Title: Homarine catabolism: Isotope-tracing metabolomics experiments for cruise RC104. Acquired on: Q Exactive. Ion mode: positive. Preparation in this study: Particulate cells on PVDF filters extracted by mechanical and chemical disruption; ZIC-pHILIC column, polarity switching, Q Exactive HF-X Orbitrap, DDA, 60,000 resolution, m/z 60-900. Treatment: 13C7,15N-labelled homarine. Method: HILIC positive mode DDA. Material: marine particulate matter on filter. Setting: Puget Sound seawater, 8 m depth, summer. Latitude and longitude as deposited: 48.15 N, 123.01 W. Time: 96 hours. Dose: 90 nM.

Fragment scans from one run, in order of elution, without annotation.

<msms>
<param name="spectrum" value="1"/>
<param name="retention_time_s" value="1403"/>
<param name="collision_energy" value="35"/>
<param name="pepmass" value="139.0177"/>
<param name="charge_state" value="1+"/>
<masses>56.0062 56.9655 59.9814 82.0372 97.9919 101.9142 106.1422 116.0021 119.8849 134.0123</masses>
<heights>9 100 8 8 42 8 11 35 10 26</heights>
</msms>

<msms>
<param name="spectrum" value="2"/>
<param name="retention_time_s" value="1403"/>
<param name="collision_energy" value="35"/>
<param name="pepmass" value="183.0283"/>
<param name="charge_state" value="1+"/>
<masses>118.9859 135.9919 135.9995 136.9963 153.0095 154.0101 155.0067 160.0122 178.0227</masses>
<heights>3 3 3 75 4 5 100 28 48</heights>
</msms>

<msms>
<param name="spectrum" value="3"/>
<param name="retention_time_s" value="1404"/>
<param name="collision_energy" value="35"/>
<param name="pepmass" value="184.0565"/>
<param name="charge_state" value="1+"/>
<masses>117.0512 118.0351 135.0615 136.0455 137.9975 155.0068 156.0078 161.0409 179.0240 179.0515</masses>
<heights>67 47 57 41 83 41 94 100 53 38</heights>
</msms>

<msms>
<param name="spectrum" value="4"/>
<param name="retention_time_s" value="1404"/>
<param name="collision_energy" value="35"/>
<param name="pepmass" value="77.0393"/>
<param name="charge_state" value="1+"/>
<masses>50.0159 50.7451 51.0237 53.0393 54.5368 55.5563 56.6767 63.9329 67.0639 77.0392</masses>
<heights>29 8 100 27 9 11 10 10 10 99</heights>
</msms>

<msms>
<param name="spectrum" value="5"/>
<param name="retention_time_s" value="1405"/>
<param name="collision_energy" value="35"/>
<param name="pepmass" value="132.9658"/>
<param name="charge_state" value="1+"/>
<masses>55.0681 72.0813 75.9944 90.8950</masses>
<heights>53 100 53 61</heights>
</msms>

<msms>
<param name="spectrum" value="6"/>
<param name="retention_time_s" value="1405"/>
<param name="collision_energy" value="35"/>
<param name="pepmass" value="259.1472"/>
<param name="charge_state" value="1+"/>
<masses>191.9573 194.9778 209.9676 212.9761 212.9885 230.9331 230.9637 235.9919 236.0046 253.9689</masses>
<heights>41 34 56 99 100 44 23 67 66 22</heights>
</msms>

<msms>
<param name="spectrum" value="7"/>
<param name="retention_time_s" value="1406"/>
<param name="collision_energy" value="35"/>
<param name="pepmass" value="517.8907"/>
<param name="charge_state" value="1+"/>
<masses>90.9969 149.0641 226.9464 251.2280 266.9563 419.9942 481.4397</masses>
<heights>69 58 89 62 100 74 75</heights>
</msms>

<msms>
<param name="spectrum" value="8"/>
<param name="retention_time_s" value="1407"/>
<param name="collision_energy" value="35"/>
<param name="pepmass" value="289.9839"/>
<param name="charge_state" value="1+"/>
<masses>57.9751 87.0169 105.1121 105.9075 158.0147 176.0255 218.1993 244.1999 266.9575 284.9247</masses>
<heights>53 59 58 55 73 100 60 56 89 88</heights>
</msms>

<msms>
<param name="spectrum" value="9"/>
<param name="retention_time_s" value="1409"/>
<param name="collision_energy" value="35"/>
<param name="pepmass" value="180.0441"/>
<masses>56.9655 97.9917 116.0020 134.0124 152.0229 153.0094 156.9806 157.0283 174.9836 174.9920</masses>
<heights>16 18 40 100 28 7 5 7 7 9</heights>
</msms>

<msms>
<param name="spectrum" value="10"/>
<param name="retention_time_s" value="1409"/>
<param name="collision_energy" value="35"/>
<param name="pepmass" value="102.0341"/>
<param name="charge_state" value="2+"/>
<masses>56.9655 60.9584 67.5106 74.0607 78.9977 79.0185 88.0237 97.0080 120.0239 120.0326</masses>
<heights>24 100 11 14 11 32 21 88 16 11</heights>
</msms>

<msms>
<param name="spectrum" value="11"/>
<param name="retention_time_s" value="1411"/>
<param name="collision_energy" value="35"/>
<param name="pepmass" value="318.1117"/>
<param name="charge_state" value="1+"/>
<masses>230.0329 248.0435 254.0330 270.0644 272.0436 272.0799 288.0748 290.0902 295.0957 313.1064</masses>
<heights>12 37 23 21 15 15 16 69 68 100</heights>
</msms>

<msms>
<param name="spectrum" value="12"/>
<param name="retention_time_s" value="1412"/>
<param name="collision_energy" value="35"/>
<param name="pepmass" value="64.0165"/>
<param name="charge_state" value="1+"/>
<masses>51.3577 59.1268 62.0600</masses>
<heights>88 100 91</heights>
</msms>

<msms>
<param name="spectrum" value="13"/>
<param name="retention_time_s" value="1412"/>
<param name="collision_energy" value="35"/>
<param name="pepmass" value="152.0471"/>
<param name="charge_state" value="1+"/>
<masses>58.0659 59.0737 101.0253 106.0043 110.0716 119.0356 129.0202 147.0308 152.0472</masses>
<heights>14 23 1 1 1 1 2 1 100</heights>
</msms>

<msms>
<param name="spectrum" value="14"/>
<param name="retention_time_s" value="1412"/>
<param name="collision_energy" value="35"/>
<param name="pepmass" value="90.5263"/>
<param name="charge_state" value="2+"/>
<masses>56.9655 67.5105 70.0658 72.0814 73.0847 74.9762 76.5158 79.0185 85.5209 88.0236</masses>
<heights>54 19 4 100 5 4 28 15 6 13</heights>
</msms>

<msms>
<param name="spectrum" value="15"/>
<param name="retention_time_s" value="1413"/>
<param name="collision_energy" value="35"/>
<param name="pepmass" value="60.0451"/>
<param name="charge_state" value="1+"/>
<masses>60.0451</masses>
<heights>100</heights>
</msms>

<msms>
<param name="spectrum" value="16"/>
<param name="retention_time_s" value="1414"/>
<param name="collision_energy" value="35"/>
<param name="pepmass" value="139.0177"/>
<masses>56.9656 93.0736 95.8771 97.9918 101.0480 116.0023 134.0123</masses>
<heights>100 9 10 34 10 52 47</heights>
</msms>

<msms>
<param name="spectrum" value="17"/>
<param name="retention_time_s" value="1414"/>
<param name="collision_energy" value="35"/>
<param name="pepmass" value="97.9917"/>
<masses>56.9655</masses>
<heights>100</heights>
</msms>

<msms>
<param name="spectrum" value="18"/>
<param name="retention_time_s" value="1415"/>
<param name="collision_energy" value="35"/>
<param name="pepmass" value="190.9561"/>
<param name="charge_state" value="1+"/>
<masses>50.2429 50.2527 61.5156 72.4179 124.1223 128.2896 131.6630 148.7518 189.0300 190.9564</masses>
<heights>2 2 2 2 2 2 2 2 2 100</heights>
</msms>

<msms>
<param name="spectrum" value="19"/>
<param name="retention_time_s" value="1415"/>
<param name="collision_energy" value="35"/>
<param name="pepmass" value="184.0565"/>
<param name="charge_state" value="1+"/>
<masses>117.0511 118.0352 135.0615 136.0455 137.9973 143.0302 155.0066 156.0077 161.0406 179.0238</masses>
<heights>74 44 58 44 88 44 40 94 100 46</heights>
</msms>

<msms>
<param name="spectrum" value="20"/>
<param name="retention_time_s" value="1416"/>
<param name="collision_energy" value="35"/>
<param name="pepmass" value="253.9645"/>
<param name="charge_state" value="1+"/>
<masses>142.0954 212.9382 214.2656 220.9077 230.9487 233.8537 237.0307 248.9463 253.9647</masses>
<heights>3 84 37 3 100 4 3 32 7</heights>
</msms>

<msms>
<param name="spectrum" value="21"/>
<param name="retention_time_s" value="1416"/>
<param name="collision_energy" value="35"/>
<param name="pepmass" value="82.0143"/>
<masses>62.0245 71.0298 80.0350</masses>
<heights>4 100 24</heights>
</msms>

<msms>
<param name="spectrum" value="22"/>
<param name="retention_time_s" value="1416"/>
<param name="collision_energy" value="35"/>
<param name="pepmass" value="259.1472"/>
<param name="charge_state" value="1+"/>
<masses>90.0157 191.9568 209.9678 212.9324 212.9764 212.9885 230.9433 230.9985 235.9921 236.0044</masses>
<heights>25 30 58 26 91 100 39 38 47 53</heights>
</msms>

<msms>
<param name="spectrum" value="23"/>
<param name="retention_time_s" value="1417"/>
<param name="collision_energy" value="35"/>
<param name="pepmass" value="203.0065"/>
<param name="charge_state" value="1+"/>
<masses>100.0246 118.0349 128.9535 156.9745 156.9954 174.9852 179.9904 180.0113 197.9914 198.0014</masses>
<heights>17 16 64 30 10 45 100 10 32 79</heights>
</msms>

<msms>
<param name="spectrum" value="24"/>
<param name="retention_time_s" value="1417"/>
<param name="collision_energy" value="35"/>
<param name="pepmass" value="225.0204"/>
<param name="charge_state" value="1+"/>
<masses>96.0810 134.9989 153.0093 158.0148 175.9920 176.0253 179.0050 181.0308 198.9709 199.0411</masses>
<heights>5 68 64 71 5 100 9 7 5 8</heights>
</msms>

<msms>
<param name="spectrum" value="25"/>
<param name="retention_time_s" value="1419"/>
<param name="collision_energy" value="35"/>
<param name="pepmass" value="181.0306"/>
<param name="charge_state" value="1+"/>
<masses>116.9885 134.9989 153.0094 158.0148 176.0253</masses>
<heights>3 85 100 32 50</heights>
</msms>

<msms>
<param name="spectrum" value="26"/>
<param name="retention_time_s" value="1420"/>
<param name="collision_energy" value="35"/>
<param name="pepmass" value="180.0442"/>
<masses>56.9656 97.9918 116.0021 134.0125 134.9991 152.0230 153.0094 156.9807 157.0285 174.9919</masses>
<heights>11 15 37 100 6 26 7 6 7 11</heights>
</msms>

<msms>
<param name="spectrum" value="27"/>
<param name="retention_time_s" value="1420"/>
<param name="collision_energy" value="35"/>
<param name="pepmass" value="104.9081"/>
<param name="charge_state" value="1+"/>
<masses>64.9116 87.0560 95.0496 104.9082</masses>
<heights>1 4 3 100</heights>
</msms>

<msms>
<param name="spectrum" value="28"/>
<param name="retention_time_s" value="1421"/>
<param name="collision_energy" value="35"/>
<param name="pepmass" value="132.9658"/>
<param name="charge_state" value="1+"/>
<masses>54.0586 114.1183 132.9662</masses>
<heights>96 86 100</heights>
</msms>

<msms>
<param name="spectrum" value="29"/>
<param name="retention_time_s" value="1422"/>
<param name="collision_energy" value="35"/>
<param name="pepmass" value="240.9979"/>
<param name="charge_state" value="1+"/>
<masses>132.9659 150.9765 171.1126 173.9924 194.9868 212.9978 215.0183 217.9696 218.0030 236.0145</masses>
<heights>31 38 39 36 100 89 24 46 45 28</heights>
</msms>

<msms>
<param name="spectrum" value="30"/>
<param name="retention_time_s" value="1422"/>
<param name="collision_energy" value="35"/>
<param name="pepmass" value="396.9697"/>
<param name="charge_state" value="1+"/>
<masses>66.9774 90.1047 118.0655 140.8903 216.0051 280.0473 308.8941 326.8856 370.8979</masses>
<heights>36 40 43 42 50 33 37 91 100</heights>
</msms>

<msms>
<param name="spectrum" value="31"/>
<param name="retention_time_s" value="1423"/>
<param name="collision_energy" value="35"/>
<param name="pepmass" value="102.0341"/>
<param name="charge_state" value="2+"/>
<masses>56.9655 60.9584 67.5105 74.0607 78.9976 79.0184 88.0237 97.0080 120.0238 120.0324</masses>
<heights>26 97 10 16 8 25 22 100 19 11</heights>
</msms>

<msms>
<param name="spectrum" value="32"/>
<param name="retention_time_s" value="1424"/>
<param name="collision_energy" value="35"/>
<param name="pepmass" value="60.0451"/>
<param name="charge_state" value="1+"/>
<masses>60.0451</masses>
<heights>100</heights>
</msms>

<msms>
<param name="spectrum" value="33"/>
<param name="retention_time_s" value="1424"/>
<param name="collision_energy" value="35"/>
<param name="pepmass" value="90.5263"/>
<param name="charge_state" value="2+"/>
<masses>56.9655 67.5105 70.0657 72.0814 73.0848 76.5158 79.0185 85.5209 88.0238</masses>
<heights>50 26 5 100 6 23 16 9 18</heights>
</msms>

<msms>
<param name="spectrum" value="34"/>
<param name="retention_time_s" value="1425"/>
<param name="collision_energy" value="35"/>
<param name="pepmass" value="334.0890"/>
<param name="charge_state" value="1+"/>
<masses>128.9536 216.9799 216.9926 246.0120 270.0467 286.0427 288.0571 304.0522 306.0678 311.0737</masses>
<heights>19 19 9 5 9 8 100 7 76 10</heights>
</msms>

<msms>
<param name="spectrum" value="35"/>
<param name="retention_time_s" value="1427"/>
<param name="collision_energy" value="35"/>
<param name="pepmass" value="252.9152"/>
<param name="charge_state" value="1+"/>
<masses>128.9536 226.9364</masses>
<heights>100 27</heights>
</msms>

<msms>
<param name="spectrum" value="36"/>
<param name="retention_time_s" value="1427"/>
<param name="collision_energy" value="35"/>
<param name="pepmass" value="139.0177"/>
<masses>51.9046 56.9656 97.9917 116.0022 134.0125 134.0851</masses>
<heights>11 100 33 47 57 12</heights>
</msms>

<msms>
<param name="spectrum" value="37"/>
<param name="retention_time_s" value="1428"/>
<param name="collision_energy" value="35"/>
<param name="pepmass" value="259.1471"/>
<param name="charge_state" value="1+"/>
<masses>50.8982 92.0741 236.1920</masses>
<heights>84 100 95</heights>
</msms>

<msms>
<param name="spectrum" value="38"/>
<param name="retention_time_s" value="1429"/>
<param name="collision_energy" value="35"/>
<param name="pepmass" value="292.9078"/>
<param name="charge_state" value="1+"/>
<masses>128.9535 226.9362 292.9077</masses>
<heights>100 10 23</heights>
</msms>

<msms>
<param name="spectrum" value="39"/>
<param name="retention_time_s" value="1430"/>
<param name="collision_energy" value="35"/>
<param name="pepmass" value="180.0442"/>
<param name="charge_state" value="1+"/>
<masses>56.9655 62.9825 97.9918 116.0021 134.0125 152.0230 153.0094 156.9809 157.0287 174.9916</masses>
<heights>10 4 13 34 100 21 4 5 8 13</heights>
</msms>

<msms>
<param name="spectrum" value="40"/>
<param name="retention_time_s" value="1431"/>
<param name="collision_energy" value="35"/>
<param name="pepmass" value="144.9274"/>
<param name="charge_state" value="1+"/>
<masses>121.9663 140.0134 144.9274</masses>
<heights>83 32 100</heights>
</msms>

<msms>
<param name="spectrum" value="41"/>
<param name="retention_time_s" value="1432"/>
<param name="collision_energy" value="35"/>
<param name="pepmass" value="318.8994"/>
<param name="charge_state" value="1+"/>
<masses>128.9536 216.0592 234.9178 249.0455 274.9102 291.0919 292.9232 296.0980 314.1076 318.9019</masses>
<heights>100 7 5 4 24 7 25 8 11 15</heights>
</msms>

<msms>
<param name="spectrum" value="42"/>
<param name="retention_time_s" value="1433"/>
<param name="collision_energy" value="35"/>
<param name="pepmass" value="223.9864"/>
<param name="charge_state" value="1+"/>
<masses>134.9991 153.0091 156.9809 174.9915 176.0257 178.0048 178.0226 179.9635 197.9742 201.0207</masses>
<heights>21 16 62 85 13 100 31 36 87 35</heights>
</msms>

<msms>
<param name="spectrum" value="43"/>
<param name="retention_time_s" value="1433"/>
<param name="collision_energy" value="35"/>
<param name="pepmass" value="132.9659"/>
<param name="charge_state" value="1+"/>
<masses>55.9427 61.8889 66.9101 72.0815 88.0220</masses>
<heights>73 88 77 100 80</heights>
</msms>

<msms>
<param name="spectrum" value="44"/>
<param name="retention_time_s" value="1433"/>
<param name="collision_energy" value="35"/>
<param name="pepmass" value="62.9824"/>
<masses>61.7461 62.9824</masses>
<heights>1 100</heights>
</msms>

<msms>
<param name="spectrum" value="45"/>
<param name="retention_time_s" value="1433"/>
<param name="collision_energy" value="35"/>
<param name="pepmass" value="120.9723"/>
<masses>58.0417 62.9824 70.0056 72.9929 120.9723</masses>
<heights>6 100 8 5 48</heights>
</msms>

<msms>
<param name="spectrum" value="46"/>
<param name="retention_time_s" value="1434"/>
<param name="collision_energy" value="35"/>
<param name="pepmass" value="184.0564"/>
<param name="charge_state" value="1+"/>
<masses>117.0512 118.0351 135.0616 136.0455 137.9976 143.0303 156.0079 161.0407 161.0591 179.0513</masses>
<heights>56 43 66 46 25 35 24 100 24 45</heights>
</msms>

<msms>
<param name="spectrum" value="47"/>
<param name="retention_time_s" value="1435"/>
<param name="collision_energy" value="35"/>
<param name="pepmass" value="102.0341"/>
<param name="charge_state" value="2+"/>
<masses>56.9656 60.9584 67.5105 74.0606 76.5157 79.0185 88.0237 97.0080 120.0237 120.0326</masses>
<heights>35 100 17 27 9 48 32 85 18 10</heights>
</msms>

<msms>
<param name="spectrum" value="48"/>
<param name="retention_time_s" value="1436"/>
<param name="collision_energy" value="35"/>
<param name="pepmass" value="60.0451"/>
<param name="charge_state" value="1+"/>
<masses>60.0451</masses>
<heights>100</heights>
</msms>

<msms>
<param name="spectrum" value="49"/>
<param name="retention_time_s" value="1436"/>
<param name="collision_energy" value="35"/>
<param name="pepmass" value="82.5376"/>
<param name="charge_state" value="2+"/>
<masses>62.0245 71.0298 71.5299 80.0350 82.5377 100.0248 118.0351</masses>
<heights>4 100 8 24 6 8 5</heights>
</msms>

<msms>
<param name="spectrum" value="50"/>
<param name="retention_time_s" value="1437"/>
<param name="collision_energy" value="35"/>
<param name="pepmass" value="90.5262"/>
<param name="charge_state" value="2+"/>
<masses>56.9655 67.5105 70.0657 72.0814 73.0485 73.0848 76.5157 79.0184 85.5210 88.0236</masses>
<heights>60 31 7 100 4 6 23 24 4 17</heights>
</msms>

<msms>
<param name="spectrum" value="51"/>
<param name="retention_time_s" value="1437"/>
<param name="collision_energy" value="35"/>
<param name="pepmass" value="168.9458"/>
<masses>128.9535</masses>
<heights>100</heights>
</msms>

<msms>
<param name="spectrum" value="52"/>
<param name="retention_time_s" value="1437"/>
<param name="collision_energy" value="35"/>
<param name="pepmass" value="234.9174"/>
<masses>128.9535</masses>
<heights>100</heights>
</msms>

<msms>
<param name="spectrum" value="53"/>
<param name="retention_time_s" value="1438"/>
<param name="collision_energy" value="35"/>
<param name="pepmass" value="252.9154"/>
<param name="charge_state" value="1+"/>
<masses>128.9536 226.9363</masses>
<heights>100 21</heights>
</msms>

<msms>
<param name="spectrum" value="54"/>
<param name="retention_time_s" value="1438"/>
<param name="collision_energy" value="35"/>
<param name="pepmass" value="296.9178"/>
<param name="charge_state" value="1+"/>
<masses>128.9536 234.9175 252.9287</masses>
<heights>100 25 4</heights>
</msms>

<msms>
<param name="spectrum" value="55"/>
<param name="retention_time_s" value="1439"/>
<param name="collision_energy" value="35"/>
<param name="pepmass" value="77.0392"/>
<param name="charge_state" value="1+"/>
<masses>50.0142 50.0159 51.0237 53.0394 64.1857 68.9099 77.0392</masses>
<heights>8 27 91 21 9 6 100</heights>
</msms>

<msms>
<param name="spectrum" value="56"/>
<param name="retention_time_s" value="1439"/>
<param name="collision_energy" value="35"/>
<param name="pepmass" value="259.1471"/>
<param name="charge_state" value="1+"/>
<masses>66.8808 123.0411 192.8098 215.8499</masses>
<heights>12 11 12 100</heights>
</msms>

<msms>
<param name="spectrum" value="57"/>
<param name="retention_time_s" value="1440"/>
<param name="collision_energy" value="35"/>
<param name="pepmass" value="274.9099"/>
<masses>128.9535 234.9175 274.9099</masses>
<heights>100 5 7</heights>
</msms>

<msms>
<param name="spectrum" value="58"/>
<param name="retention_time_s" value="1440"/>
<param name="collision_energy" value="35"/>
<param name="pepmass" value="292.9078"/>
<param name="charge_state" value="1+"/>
<masses>128.9535 226.9363 292.9078</masses>
<heights>100 10 23</heights>
</msms>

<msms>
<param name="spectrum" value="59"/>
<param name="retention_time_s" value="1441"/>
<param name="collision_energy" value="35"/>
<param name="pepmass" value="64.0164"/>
<masses>52.8624 61.8336</masses>
<heights>100 94</heights>
</msms>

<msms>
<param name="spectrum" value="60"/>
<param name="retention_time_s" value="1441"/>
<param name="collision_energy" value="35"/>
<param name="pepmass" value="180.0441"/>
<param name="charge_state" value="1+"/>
<masses>56.9656 62.9825 89.0601 97.9918 116.0022 134.0125 152.0231 156.9810 157.0284 174.9915</masses>
<heights>5 12 4 14 41 100 22 4 8 9</heights>
</msms>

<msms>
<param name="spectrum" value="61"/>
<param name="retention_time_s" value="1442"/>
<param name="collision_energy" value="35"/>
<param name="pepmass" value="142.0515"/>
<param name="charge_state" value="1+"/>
<masses>53.0393 70.0765 74.9330 79.0854 95.0495 96.0530 98.9042 104.0546 106.0483 126.0499</masses>
<heights>14 14 16 12 15 100 12 17 37 13</heights>
</msms>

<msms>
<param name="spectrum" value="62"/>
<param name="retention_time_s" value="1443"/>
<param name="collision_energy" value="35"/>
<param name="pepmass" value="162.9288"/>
<masses>62.9825 89.0602 136.9498 162.9290</masses>
<heights>12 4 100 17</heights>
</msms>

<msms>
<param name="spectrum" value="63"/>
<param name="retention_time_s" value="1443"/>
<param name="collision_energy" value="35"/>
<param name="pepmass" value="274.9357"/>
<masses>128.9535 234.9176</masses>
<heights>100 5</heights>
</msms>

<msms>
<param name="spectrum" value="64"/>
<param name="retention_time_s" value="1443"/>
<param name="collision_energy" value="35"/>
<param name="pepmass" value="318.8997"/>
<masses>128.9536 215.1942 234.9177 274.9101</masses>
<heights>100 3 6 27</heights>
</msms>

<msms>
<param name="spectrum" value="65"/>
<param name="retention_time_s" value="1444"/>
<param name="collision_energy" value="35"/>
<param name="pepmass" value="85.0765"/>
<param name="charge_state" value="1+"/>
<masses>58.0659 68.0502 85.0766</masses>
<heights>17 11 100</heights>
</msms>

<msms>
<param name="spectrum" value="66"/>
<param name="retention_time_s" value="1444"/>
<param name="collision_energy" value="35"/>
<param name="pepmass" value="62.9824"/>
<masses>52.8928 56.7102 58.2537 59.1249 62.9825</masses>
<heights>1 1 1 1 100</heights>
</msms>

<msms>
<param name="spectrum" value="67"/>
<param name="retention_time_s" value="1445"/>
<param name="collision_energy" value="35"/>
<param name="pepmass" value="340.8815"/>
<masses>128.9535 234.9176 340.8817</masses>
<heights>100 7 12</heights>
</msms>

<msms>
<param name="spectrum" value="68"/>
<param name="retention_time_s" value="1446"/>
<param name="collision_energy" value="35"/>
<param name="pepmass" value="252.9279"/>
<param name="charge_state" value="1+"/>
<masses>128.9536 226.9364 234.9177</masses>
<heights>100 15 3</heights>
</msms>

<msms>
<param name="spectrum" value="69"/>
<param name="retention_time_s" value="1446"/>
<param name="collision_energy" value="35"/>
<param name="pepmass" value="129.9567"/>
<masses>62.9825 129.9570</masses>
<heights>17 100</heights>
</msms>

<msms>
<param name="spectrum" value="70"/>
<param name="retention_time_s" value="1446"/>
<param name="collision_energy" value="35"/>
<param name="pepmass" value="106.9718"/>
<masses>53.0556 62.0364 64.7183 73.1632 89.5788 91.5984 100.5560 102.5140</masses>
<heights>84 84 82 100 83 85 95 94</heights>
</msms>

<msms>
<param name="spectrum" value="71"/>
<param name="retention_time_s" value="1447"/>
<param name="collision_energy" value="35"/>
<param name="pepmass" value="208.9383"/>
<masses>128.9536</masses>
<heights>100</heights>
</msms>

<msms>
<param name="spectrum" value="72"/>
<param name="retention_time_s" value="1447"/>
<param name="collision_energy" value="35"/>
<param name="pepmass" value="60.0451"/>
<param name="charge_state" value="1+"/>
<masses>60.0451</masses>
<heights>100</heights>
</msms>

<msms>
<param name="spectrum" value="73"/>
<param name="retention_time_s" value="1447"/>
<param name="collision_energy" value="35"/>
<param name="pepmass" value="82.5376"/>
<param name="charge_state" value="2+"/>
<masses>62.0246 71.0297 71.5299 80.0350 82.5376 100.0247 118.0351</masses>
<heights>4 100 9 23 6 6 4</heights>
</msms>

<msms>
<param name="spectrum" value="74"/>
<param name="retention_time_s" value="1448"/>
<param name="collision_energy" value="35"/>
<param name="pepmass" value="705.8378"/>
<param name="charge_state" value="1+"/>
<masses>62.9825 128.9536 446.8462 466.8427 467.3435</masses>
<heights>9 100 13 58 3</heights>
</msms>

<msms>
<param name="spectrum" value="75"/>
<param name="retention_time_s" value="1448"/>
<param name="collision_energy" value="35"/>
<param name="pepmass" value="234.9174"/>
<masses>128.9536</masses>
<heights>100</heights>
</msms>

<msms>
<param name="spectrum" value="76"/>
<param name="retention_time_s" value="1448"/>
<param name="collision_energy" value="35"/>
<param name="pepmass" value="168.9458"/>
<masses>128.9536</masses>
<heights>100</heights>
</msms>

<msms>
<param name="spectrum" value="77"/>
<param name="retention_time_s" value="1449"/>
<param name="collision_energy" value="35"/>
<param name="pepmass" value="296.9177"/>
<masses>128.9536 214.0168 214.0294 234.9177 252.9280</masses>
<heights>100 21 5 26 4</heights>
</msms>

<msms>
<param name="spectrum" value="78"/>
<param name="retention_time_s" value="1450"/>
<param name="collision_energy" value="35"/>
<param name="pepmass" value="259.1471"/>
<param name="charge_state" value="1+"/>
<masses>104.9223 159.8717 222.1733</masses>
<heights>42 44 100</heights>
</msms>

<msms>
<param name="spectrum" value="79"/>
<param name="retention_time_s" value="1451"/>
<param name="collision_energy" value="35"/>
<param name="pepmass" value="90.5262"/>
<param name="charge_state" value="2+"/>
<masses>56.9656 60.0451 67.5105 70.0657 72.0451 72.0815 76.5158 79.0184 85.5210 88.0238</masses>
<heights>76 8 30 6 5 100 34 28 7 23</heights>
</msms>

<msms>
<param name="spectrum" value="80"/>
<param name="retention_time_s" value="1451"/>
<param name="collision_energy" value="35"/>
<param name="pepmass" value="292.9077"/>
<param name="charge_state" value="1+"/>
<masses>128.9535 226.9362 292.9077</masses>
<heights>100 9 22</heights>
</msms>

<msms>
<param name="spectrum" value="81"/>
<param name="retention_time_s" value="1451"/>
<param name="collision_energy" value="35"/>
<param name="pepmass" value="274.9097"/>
<masses>128.9535 234.9175 274.9099</masses>
<heights>100 5 7</heights>
</msms>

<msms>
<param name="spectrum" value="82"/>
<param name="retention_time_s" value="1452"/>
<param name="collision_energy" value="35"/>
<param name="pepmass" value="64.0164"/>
<masses>50.2108 54.9658</masses>
<heights>100 67</heights>
</msms>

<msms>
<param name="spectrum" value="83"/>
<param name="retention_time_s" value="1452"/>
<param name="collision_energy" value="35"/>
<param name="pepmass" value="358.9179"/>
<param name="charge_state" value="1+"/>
<masses>128.9535 340.8817</masses>
<heights>100 5</heights>
</msms>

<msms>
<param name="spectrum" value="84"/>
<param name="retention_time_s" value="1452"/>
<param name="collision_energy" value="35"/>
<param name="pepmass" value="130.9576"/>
<masses>62.9825 70.0361 73.0631 73.0932 130.9578</masses>
<heights>17 1 1 1 100</heights>
</msms>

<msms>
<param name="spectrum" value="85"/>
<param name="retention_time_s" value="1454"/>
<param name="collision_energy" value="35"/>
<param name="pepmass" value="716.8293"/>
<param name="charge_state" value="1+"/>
<masses>128.9536 340.8818 446.8460 486.8385 499.8278 504.8492</masses>
<heights>100 7 30 70 6 3</heights>
</msms>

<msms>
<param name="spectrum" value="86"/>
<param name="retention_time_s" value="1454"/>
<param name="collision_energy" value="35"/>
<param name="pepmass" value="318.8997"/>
<masses>128.9536 215.1990 234.9178 274.9100</masses>
<heights>100 4 6 25</heights>
</msms>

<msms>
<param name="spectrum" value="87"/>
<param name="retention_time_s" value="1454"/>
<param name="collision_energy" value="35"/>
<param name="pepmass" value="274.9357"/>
<masses>128.9535 234.9176</masses>
<heights>100 6</heights>
</msms>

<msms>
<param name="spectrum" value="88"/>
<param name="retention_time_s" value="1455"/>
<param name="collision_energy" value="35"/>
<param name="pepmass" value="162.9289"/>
<masses>57.0707 62.9825 89.0603 136.9498 162.9290</masses>
<heights>3 12 5 100 18</heights>
</msms>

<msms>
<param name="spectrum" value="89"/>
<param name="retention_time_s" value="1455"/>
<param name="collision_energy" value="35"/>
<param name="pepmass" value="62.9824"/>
<masses>53.5851 53.7747 59.3380 62.9825</masses>
<heights>1 1 1 100</heights>
</msms>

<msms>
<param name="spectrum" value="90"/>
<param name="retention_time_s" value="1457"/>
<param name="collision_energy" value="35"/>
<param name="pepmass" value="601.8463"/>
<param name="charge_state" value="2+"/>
<masses>128.9535 446.8458 447.3477 455.8450 658.7748 764.7385 800.7601</masses>
<heights>100 97 6 8 3 22 5</heights>
</msms>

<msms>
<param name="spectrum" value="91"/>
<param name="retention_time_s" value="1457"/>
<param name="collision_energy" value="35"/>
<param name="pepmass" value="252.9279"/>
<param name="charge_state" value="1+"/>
<masses>128.9536 226.9364 234.9176</masses>
<heights>100 10 5</heights>
</msms>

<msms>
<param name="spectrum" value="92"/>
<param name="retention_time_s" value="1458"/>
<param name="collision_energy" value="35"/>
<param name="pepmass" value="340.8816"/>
<masses>128.9536 234.9176 340.8818</masses>
<heights>100 8 12</heights>
</msms>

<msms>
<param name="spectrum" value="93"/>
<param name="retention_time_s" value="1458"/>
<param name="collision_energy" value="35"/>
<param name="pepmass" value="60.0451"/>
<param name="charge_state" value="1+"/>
<masses>60.0451</masses>
<heights>100</heights>
</msms>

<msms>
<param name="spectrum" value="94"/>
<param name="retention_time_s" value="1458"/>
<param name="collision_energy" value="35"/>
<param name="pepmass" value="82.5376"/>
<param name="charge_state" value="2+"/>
<masses>62.0245 71.0298 71.5299 80.0350 82.5376 100.0248 118.0351</masses>
<heights>4 100 8 23 5 6 4</heights>
</msms>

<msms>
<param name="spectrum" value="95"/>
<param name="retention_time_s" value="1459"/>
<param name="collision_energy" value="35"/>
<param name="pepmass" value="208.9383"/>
<masses>128.9536</masses>
<heights>100</heights>
</msms>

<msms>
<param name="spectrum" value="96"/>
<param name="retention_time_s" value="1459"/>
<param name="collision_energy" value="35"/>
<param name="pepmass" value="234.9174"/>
<masses>128.9536</masses>
<heights>100</heights>
</msms>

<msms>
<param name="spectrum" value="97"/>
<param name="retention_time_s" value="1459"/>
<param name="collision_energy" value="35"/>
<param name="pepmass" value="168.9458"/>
<masses>128.9536</masses>
<heights>100</heights>
</msms>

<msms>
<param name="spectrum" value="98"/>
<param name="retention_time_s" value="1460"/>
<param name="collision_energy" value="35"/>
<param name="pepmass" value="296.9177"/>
<masses>128.9535 214.9737 234.9175</masses>
<heights>100 16 24</heights>
</msms>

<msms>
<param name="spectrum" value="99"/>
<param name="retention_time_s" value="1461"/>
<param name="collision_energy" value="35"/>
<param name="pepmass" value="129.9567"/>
<masses>62.9825 82.9303 129.9570</masses>
<heights>18 1 100</heights>
</msms>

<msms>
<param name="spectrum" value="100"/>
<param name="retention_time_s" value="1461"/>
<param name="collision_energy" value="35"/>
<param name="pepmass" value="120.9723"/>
<masses>59.0349 62.9824 67.0040 85.1153 87.0208 120.9724</masses>
<heights>7 100 9 8 8 51</heights>
</msms>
